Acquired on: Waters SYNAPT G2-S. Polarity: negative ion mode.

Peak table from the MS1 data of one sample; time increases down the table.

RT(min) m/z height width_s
2.60 254.993 2.8e3 33
2.60 103.004 2.1e3 69
2.60 335.148 1.6e3 29
2.60 116.928 1.5e3 46
2.66 201.112 8.4e4 17
2.66 343.135 1.5e4 22
2.66 347.130 1.3e4 22
2.66 455.147 3.7e3 20
2.66 341.119 2.8e3 45
2.66 183.102 1.6e3 25
2.74 203.001 5.8e5 22
2.74 350.083 6.5e4 17
2.74 345.151 5.4e4 17
2.74 415.027 4.7e4 17
2.74 373.110 3.1e4 17
2.74 469.163 1.6e4 25
2.74 437.008 9.6e3 17
2.74 151.040 5.7e3 17
2.74 239.000 4.9e3 13
2.74 363.124 2.4e3 17
2.74 308.114 2.4e3 20
2.74 357.055 1.5e3 33
2.80 187.096 1.3e5 12
2.80 187.196 6.8e4 12
2.80 560.170 9.0e3 32
2.80 187.407 5.2e3 15
2.80 187.434 5.0e3 15
2.88 187.007 6.8e6 15
2.88 107.050 6.9e5 15
2.88 396.997 3.9e5 15
2.88 606.987 4.6e4 15
2.88 113.024 4.0e4 20
2.88 615.199 1.8e4 12
2.88 412.970 1.1e4 15
2.88 187.383 9.6e3 15
2.88 428.193 3.8e3 15
2.88 187.323 3.7e3 15
2.88 637.181 2.2e3 15
2.88 589.183 1.7e3 12
2.94 217.016 8.1e3 20
2.94 316.961 1.7e3 17
2.94 405.041 1.4e3 17
3.00 203.000 1.7e4 15
3.00 373.108 1.1e4 15
3.00 557.050 3.6e3 12
3.00 397.143 2.1e3 12
3.08 375.124 3.9e4 17
3.08 403.190 2.8e4 17
3.08 145.061 2.0e4 17
3.08 397.105 1.3e4 13
3.08 368.075 1.3e4 17
3.08 401.136 6.9e3 17
3.08 221.078 2.9e3 20
3.08 416.132 2.3e3 17
3.08 383.128 2.3e3 53
3.08 287.147 1.8e3 25
3.08 127.051 1.8e3 13
3.08 443.184 1.4e3 28
3.14 185.081 7.3e4 20
3.14 401.175 3.2e4 17
3.14 431.221 1.8e4 17
3.14 427.190 1.6e4 17
3.14 141.091 7.2e3 17
3.14 275.048 6.0e3 25
3.14 263.101 4.3e3 28
3.14 469.162 2.8e3 25
3.14 165.055 2.0e3 25
3.14 171.102 2.0e3 12
3.14 495.175 1.9e3 17
3.14 315.176 1.6e3 25
3.22 372.106 3.1e4 17
3.22 212.001 8.5e3 13
3.22 239.088 6.2e3 20
3.22 361.145 5.5e3 41
3.22 243.122 4.5e3 20
3.22 219.122 2.8e3 17
3.22 349.145 2.4e3 12
3.22 178.050 1.6e3 41
3.22 241.106 1.5e3 25
3.22 357.113 1.4e3 17
3.28 267.132 9.7e3 17
3.28 201.112 1.4e3 25
3.28 405.113 1.4e3 15
3.36 363.161 2.8e4 15
3.36 471.179 2.1e4 15
3.36 439.154 1.7e4 15
3.36 331.082 6.2e3 17
3.36 343.135 5.9e3 28
3.36 493.160 5.6e3 15
3.36 259.026 5.5e3 20
3.36 431.145 3.7e3 12
3.36 541.254 3.0e3 20
3.36 449.195 2.8e3 25
3.36 555.234 2.4e3 28
3.36 255.122 2.2e3 33
3.36 269.100 2.1e3 23
3.36 303.050 2.1e3 33
3.36 236.091 2.0e3 17
3.36 285.131 1.9e3 15
3.36 162.023 1.6e3 25
3.36 507.139 1.4e3 15
3.41 393.059 7.7e3 12
3.41 499.208 2.1e3 28
3.41 167.071 1.5e3 20
3.41 497.191 1.4e3 40
3.47 453.169 3.4e5 15
3.47 521.155 3.0e4 15
3.47 429.205 1.1e4 40
3.47 459.143 9.0e3 28
3.47 253.105 7.3e3 28
3.47 273.041 2.3e3 20
3.47 553.091 2.0e3 20
3.47 523.162 1.6e3 15
3.55 219.062 4.2e4 13
3.55 248.093 2.1e4 12
3.55 153.092 1.7e4 13
3.55 385.181 1.0e4 20
3.55 229.016 6.6e3 33
3.55 141.092 4.9e3 20
3.55 146.061 4.7e3 13
3.55 425.175 3.8e3 17
3.55 445.199 3.5e3 36
3.55 287.048 2.9e3 13
3.55 411.196 1.7e3 15
3.55 179.071 1.6e3 32
3.61 387.196 9.9e3 17
3.61 245.138 3.2e3 24
3.61 185.081 3.1e3 17
3.61 407.060 2.7e3 17
3.61 131.037 2.5e3 13
3.61 247.154 1.9e3 20
3.61 347.167 1.8e3 20
3.69 433.143 2.9e4 20
3.69 207.063 7.6e3 12
3.69 243.122 7.0e3 17
3.69 455.125 5.5e3 23
3.69 265.103 2.9e3 45
3.83 383.166 4.1e3 15
3.83 325.090 4.0e3 32
3.83 193.034 1.8e3 32
3.83 451.152 1.5e3 12
3.83 239.127 1.5e3 20
3.88 385.163 1.2e4 15
3.88 399.160 4.8e3 25
3.88 119.050 4.5e3 25
3.88 231.122 3.4e3 15
3.88 397.145 2.3e3 25
3.88 253.104 1.8e3 20
3.88 197.117 1.4e3 33
3.88 377.140 1.4e3 33
3.94 245.138 3.9e3 15
3.94 473.121 2.6e3 8
3.94 201.021 1.5e3 15
4.02 425.139 1.7e4 16
4.02 217.016 1.3e4 13
4.02 481.125 3.5e3 16
4.02 151.039 2.9e3 12
4.02 389.213 2.9e3 12
4.02 261.041 2.3e3 15
4.02 457.128 1.9e3 16
4.08 401.175 1.6e4 16
4.08 383.165 5.4e3 16
4.08 469.161 3.7e3 21
4.08 451.150 1.6e3 21
4.08 373.145 1.6e3 28
4.16 241.106 9.9e3 16
4.16 263.087 4.7e3 16
4.16 231.031 4.5e3 20
4.16 265.104 3.3e3 40
4.16 413.211 1.5e3 13
4.16 331.074 1.5e3 25
4.22 245.010 1.2e4 13
4.22 447.179 7.4e3 16
4.30 485.157 1.1e5 12
4.30 187.096 4.3e4 15
4.30 507.138 2.5e4 28
4.30 209.078 2.3e4 12
4.30 385.138 2.1e4 20
4.30 125.097 7.8e3 12
4.30 532.138 3.7e3 20
4.30 277.064 3.6e3 12
4.30 539.238 2.4e3 33
4.30 399.121 1.8e3 12
4.30 345.050 1.5e3 23
4.35 427.191 5.1e3 23
4.35 396.106 3.9e3 16
4.35 433.200 2.2e3 36
4.41 153.091 7.9e3 15
4.41 219.062 6.1e3 15
4.41 373.144 4.7e3 12
4.41 175.073 2.4e3 28
4.41 287.048 1.9e3 20
4.49 269.148 2.6e5 17
4.49 455.184 3.9e4 17
4.49 337.133 1.3e4 17
4.49 453.168 9.5e3 17
4.49 477.165 9.3e3 23
4.49 243.121 6.3e3 20
4.49 145.061 5.1e3 17
4.49 475.150 3.2e3 12
4.49 449.195 1.7e3 28
4.49 405.118 1.5e3 17
4.55 345.151 1.6e6 12
4.55 413.136 7.4e4 12
4.55 368.075 9.6e3 20
4.55 781.270 9.4e3 20
4.55 481.121 7.1e3 12
4.55 361.145 5.8e3 17
4.55 385.180 4.8e3 20
4.55 411.195 3.7e3 28
4.55 429.103 3.6e3 20
4.55 465.100 3.1e3 35
4.55 549.107 2.7e3 12
4.55 389.139 1.6e3 20
4.55 285.130 1.6e3 25
4.55 137.024 1.4e3 17
4.63 405.170 1.7e4 17
4.63 485.158 1.3e4 12
4.63 285.077 5.8e3 17
4.63 427.151 3.9e3 17
4.63 227.127 3.9e3 25
4.63 443.168 1.5e3 32
4.69 385.139 2.2e4 16
4.69 201.021 7.4e3 25
4.69 383.148 5.6e3 25
4.69 273.041 4.2e3 12
4.69 425.138 2.9e3 17
4.77 269.137 6.9e3 15
4.82 345.151 4.2e5 12
4.82 413.136 5.0e4 12
4.82 481.122 6.6e3 12
4.82 549.107 3.7e3 20
4.82 429.103 2.2e3 20
4.82 617.092 2.1e3 20
4.82 403.108 1.5e3 20
4.82 387.159 1.4e3 48
4.88 389.085 4.3e4 12
4.88 319.078 1.2e4 16
4.88 223.005 1.2e4 15
4.88 357.096 8.8e3 12
4.88 143.050 4.4e3 15
4.88 387.064 4.0e3 16
4.88 429.188 3.1e3 15
4.88 379.078 1.6e3 15
4.96 383.165 1.9e4 13
4.96 451.151 3.0e3 21
4.96 199.096 3.0e3 20
4.96 181.086 2.1e3 16
4.96 183.102 1.4e3 32
5.02 477.204 1.8e3 28
5.10 335.073 4.7e4 21
5.10 513.225 3.8e4 13
5.10 357.054 2.1e4 16
5.10 425.175 1.0e4 16
5.10 535.206 9.2e3 13
5.10 159.045 5.2e3 16
5.10 429.205 3.5e3 56
5.10 493.161 2.4e3 13
5.16 345.151 5.4e4 13
5.16 243.122 2.4e4 16
5.16 265.103 1.2e4 16
5.16 413.136 6.7e3 20
5.16 229.015 1.9e3 25
5.16 361.146 1.6e3 25
5.16 455.184 1.5e3 20
5.16 333.089 1.4e3 20
5.23 477.096 1.5e4 15
5.23 385.181 5.1e3 20
5.23 263.126 2.9e3 23
5.23 425.139 1.9e3 23
5.23 413.212 1.8e3 16
5.23 453.167 1.7e3 28
5.23 443.167 1.6e3 12
5.29 499.077 5.4e3 15
5.29 145.930 2.5e3 193
5.29 321.178 2.3e3 31
5.29 130.966 1.6e3 198
5.35 342.097 1.3e4 15
5.35 174.955 5.1e3 89
5.35 239.901 2.0e3 89
5.35 235.924 1.5e3 98
5.43 112.986 2.8e3 89
5.43 248.958 1.7e3 64
5.49 199.096 2.5e4 12
5.49 221.078 1.5e4 12
5.49 383.165 4.9e3 16
5.49 273.168 4.4e3 20
5.49 355.099 3.5e3 25
5.49 181.086 1.9e3 21
5.56 473.137 9.3e4 13
5.56 400.138 2.1e4 23
5.56 495.118 1.8e4 13
5.56 155.107 4.0e3 23
5.56 541.255 2.8e3 13
5.56 539.240 2.7e3 25
5.56 289.064 2.3e3 20
5.62 439.154 1.6e5 16
5.62 461.135 4.1e4 16
5.62 383.131 1.9e3 20
5.62 477.165 1.6e3 23
5.70 384.144 1.5e5 12
5.70 239.000 9.0e4 15
5.70 159.045 1.7e4 15
5.70 377.177 7.0e3 12
5.70 455.185 5.4e3 12
5.70 243.122 5.1e3 23
5.70 449.195 3.0e3 25
5.70 265.104 2.1e3 28
5.70 399.158 2.0e3 20
5.76 401.176 2.1e3 40
5.76 473.232 1.5e3 28
5.82 347.167 3.0e4 15
5.82 213.022 8.7e3 24
5.82 345.152 7.0e3 35
5.82 317.121 6.6e3 20
5.82 471.193 4.7e3 20
5.82 415.153 4.2e3 15
5.82 385.106 3.7e3 33
5.90 383.166 9.5e3 20
5.96 199.097 2.8e4 25
5.96 474.167 2.2e4 17
5.96 413.140 9.1e3 17
5.96 385.181 8.1e3 20
5.96 343.081 7.5e3 32
5.96 527.205 4.0e3 17
5.96 363.162 3.6e3 29
5.96 479.184 2.2e3 57
6.04 541.256 3.3e5 17
6.04 445.201 3.6e4 17
6.04 427.154 1.3e4 20
6.04 610.245 7.6e3 32
6.04 281.100 5.6e3 25
6.04 579.232 5.2e3 28
6.04 439.154 4.6e3 17
6.04 443.186 4.3e3 17
6.04 477.206 3.9e3 17
6.04 259.180 3.6e3 17
6.04 407.186 3.0e3 29
6.04 449.136 2.7e3 40
6.04 381.133 2.4e3 17
6.04 251.127 2.2e3 32
6.04 409.143 2.2e3 25
6.09 453.170 8.7e5 12
6.09 452.186 1.6e5 20
6.09 475.151 1.2e5 20
6.09 201.112 1.0e4 17
6.09 297.131 7.1e3 17
6.09 477.156 5.4e3 15
6.09 426.188 4.4e3 25
6.09 336.145 3.5e3 20
6.09 628.240 3.4e3 32
6.09 223.095 2.6e3 15
6.09 433.197 1.8e3 20
6.09 403.156 1.6e3 29
6.18 537.226 2.1e4 20
6.18 383.148 1.9e4 12
6.18 511.210 1.2e4 15
6.18 527.275 7.2e3 29
6.18 387.197 5.5e3 15
6.18 377.178 3.9e3 15
6.18 477.226 3.3e3 29
6.18 455.147 2.8e3 37
6.18 447.216 2.0e3 42
6.23 357.097 1.8e5 12
6.23 462.170 9.5e4 24
6.23 411.160 5.4e4 17
6.23 433.142 8.3e3 32
6.23 253.143 7.7e3 20
6.23 431.186 4.5e3 49
6.23 354.098 4.2e3 12
6.23 577.216 3.7e3 41
6.23 246.073 2.6e3 29
6.23 293.147 2.6e3 33
6.23 475.211 1.6e3 69
6.23 211.096 1.3e3 12
6.29 213.112 9.3e4 17
6.29 525.262 3.0e4 12
6.29 235.094 2.0e4 20
6.29 434.205 1.5e4 12
6.29 385.164 1.4e4 20
6.29 455.183 1.4e4 29
6.29 425.176 1.0e4 15
6.29 431.222 8.5e3 29
6.29 448.155 8.1e3 25
6.29 514.276 8.1e3 20
6.29 267.122 3.4e3 20
6.29 701.357 2.9e3 20
6.29 520.210 2.5e3 12
6.29 497.193 2.3e3 29
6.37 539.241 6.1e5 17
6.37 453.170 2.2e5 17
6.37 175.024 3.8e4 24
6.37 607.227 2.7e4 12
6.37 521.155 1.3e4 17
6.37 483.252 1.2e4 20
6.37 469.164 5.5e3 17
6.37 523.245 5.4e3 25
6.37 193.035 3.2e3 20
6.37 563.238 2.3e3 41
6.37 405.171 2.0e3 24
